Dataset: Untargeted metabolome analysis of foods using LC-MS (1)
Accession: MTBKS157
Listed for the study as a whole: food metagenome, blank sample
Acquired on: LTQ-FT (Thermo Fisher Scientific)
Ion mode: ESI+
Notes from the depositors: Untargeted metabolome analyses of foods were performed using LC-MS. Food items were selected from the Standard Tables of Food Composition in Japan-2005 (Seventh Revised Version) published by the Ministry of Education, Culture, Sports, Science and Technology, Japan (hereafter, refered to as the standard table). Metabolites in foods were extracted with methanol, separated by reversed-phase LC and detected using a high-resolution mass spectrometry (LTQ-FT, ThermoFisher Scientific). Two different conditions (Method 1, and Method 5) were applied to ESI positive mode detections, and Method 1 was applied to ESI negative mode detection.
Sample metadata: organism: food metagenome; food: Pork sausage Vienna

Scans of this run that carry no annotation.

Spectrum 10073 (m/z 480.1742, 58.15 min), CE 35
Major (above 15% of base peak): [452.2102, 462.2355]
Minor (below 15%): [297.2179, 434.4373, 448.3339, 463.3022]

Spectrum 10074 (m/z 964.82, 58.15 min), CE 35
Major (above 15% of base peak): [540.3266, 580.6415, 599.5407, 755.0489, 758.3704, 851.6245, 920.2846, 943.3526, 946.5263]
Minor (below 15%): [643.4326, 665.0648, 704.4506, 814.9316, 892.1639]

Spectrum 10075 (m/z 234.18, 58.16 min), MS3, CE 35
Major (above 15% of base peak): [123.7984, 159.1222, 161.1432, 201.1324, 202.0712, 217.1133]
Minor (below 15%): [110.0037, 125.0592, 133.0764, 140.0863, 149.0433, 172.7632, 176.9836, 216.0755]

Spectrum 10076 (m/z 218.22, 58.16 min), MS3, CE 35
Major (above 15% of base peak): [135.8891, 137.0962, 138.0408, 144.9790, 159.0443, 173.0573, 190.0910, 201.1571]
Minor (below 15%): [95.2376, 96.0023, 104.9939, 121.1386, 132.9799, 174.2173]

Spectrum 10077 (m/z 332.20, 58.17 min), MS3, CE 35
Major (above 15% of base peak): [201.0462, 205.0558, 229.1190, 246.8119, 314.3385]
Minor (below 15%): [132.7097, 135.0374, 188.7930, 244.4064]

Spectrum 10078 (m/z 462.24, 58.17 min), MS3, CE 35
Major (above 15% of base peak): [325.1085, 389.4573, 402.2478, 403.4287, 416.2692, 434.3105, 444.2845, 445.3348, 447.4096]
Minor (below 15%): [355.3811, 384.1044, 390.1396, 418.2127, 420.8941]

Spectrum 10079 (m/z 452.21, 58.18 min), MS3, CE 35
Major (above 15% of base peak): [285.2561, 287.3282, 290.1539, 324.3675, 344.3773, 364.3848, 374.3412, 392.2090, 408.3560, 434.3572]
Minor (below 15%): [269.0380, 435.4560, 436.9232, 437.5261]

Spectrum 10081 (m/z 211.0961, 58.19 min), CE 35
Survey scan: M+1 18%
Major (above 15% of base peak): [155.0387, 193.0220]
Minor (below 15%): [123.0763, 150.9928, 168.8628, 175.1177, 183.0078]

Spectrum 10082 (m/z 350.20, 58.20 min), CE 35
Major (above 15% of base peak): [332.2406]
Minor (below 15%): [309.0503]

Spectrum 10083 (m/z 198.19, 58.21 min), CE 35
Major (above 15% of base peak): [68.9838, 80.9269, 97.1122, 100.0178, 107.1095, 111.1101, 113.9699, 121.0312, 125.0088, 135.0634, 151.9681, 156.1418, 156.9890, 179.9553]

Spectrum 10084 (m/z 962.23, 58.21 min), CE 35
Major (above 15% of base peak): [505.3219, 514.3884, 665.4965, 755.3336, 785.3645, 818.7191, 819.8356, 867.9345, 926.3157, 943.7599, 944.5458]
Minor (below 15%): [575.1669, 859.4127]

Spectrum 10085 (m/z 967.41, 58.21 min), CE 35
Major (above 15% of base peak): [677.8585, 730.1611, 742.9873, 748.0742, 763.9380, 857.7560, 908.3299]

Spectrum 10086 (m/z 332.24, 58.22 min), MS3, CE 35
Major (above 15% of base peak): [201.0392, 211.0040, 229.0502, 303.8993, 314.2787]
Minor (below 15%): [201.8282, 247.1203, 288.2170, 315.2497]

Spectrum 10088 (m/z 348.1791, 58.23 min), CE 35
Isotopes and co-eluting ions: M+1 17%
Major (above 15% of base peak): [330.1817]

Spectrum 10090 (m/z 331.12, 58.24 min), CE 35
Major (above 15% of base peak): [211.0663, 225.1480, 227.0947, 238.0879, 243.0775, 253.0173, 256.1295, 271.0264, 281.0399, 284.0845, 287.1951, 299.1666, 303.1993, 313.1027]

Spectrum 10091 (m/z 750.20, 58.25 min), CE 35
Major (above 15% of base peak): [258.0875, 574.2625, 690.2665, 707.6208, 714.1422, 731.6172, 733.7256]
Minor (below 15%): [532.2691, 579.0811, 621.1679, 648.6656, 717.5444]

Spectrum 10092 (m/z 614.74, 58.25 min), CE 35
Major (above 15% of base peak): [329.3204, 514.5307, 571.0530, 579.0182]

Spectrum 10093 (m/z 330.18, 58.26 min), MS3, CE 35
Major (above 15% of base peak): [199.1592, 227.0748, 245.0138, 312.2678]
Minor (below 15%): [111.9850, 135.1071, 201.1308]

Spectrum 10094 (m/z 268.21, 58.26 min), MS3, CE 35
Major (above 15% of base peak): [212.0611]
Minor (below 15%): [252.1168]

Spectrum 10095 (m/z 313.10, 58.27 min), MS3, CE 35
Major (above 15% of base peak): [200.8538, 267.1981, 269.0604, 285.1353]
Minor (below 15%): [203.0330, 223.6701, 239.0035]

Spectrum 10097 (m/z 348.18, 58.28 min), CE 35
Major (above 15% of base peak): [330.2292]

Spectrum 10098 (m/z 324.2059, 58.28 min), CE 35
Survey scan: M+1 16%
Major (above 15% of base peak): [268.2105]
Minor (below 15%): [212.0702]

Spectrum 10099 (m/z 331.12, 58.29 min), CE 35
Major (above 15% of base peak): [211.1479, 225.1625, 228.0550, 238.1321, 239.0344, 253.0316, 271.1874, 281.1865, 284.1512, 285.2307, 287.2214, 299.2170, 303.2664, 313.2007]

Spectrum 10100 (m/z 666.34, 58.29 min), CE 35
Major (above 15% of base peak): [310.2208]
Minor (below 15%): [213.1761, 592.6613, 629.7283, 648.2597]

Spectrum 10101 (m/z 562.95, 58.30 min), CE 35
Major (above 15% of base peak): [321.1627, 326.2844, 334.9286, 385.4006, 401.4470, 414.9160, 503.1209, 504.2316, 509.0483, 525.8947, 526.9153, 533.4734, 544.4501]
Minor (below 15%): [449.2662]

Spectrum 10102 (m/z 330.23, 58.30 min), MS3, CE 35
Major (above 15% of base peak): [227.1757, 245.0907, 312.1393]
Minor (below 15%): [112.0212, 135.0732, 199.0427, 201.0686, 229.1734]

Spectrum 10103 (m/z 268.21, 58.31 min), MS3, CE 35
Major (above 15% of base peak): [212.0404]
Minor (below 15%): [252.2169]

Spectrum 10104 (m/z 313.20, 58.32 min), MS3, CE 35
Major (above 15% of base peak): [251.9272, 255.2808, 267.2019, 269.2415, 295.2639, 298.2891]
Minor (below 15%): [159.0438, 169.9820, 209.1278, 245.9517, 280.2733, 281.3428, 285.0510]

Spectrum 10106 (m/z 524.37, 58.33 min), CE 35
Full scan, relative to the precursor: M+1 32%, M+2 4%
Major (above 15% of base peak): [506.4343]
Minor (below 15%): [184.0253]

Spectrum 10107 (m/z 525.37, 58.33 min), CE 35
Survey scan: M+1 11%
Major (above 15% of base peak): [506.4302, 507.4589]
Minor (below 15%): [184.0853]
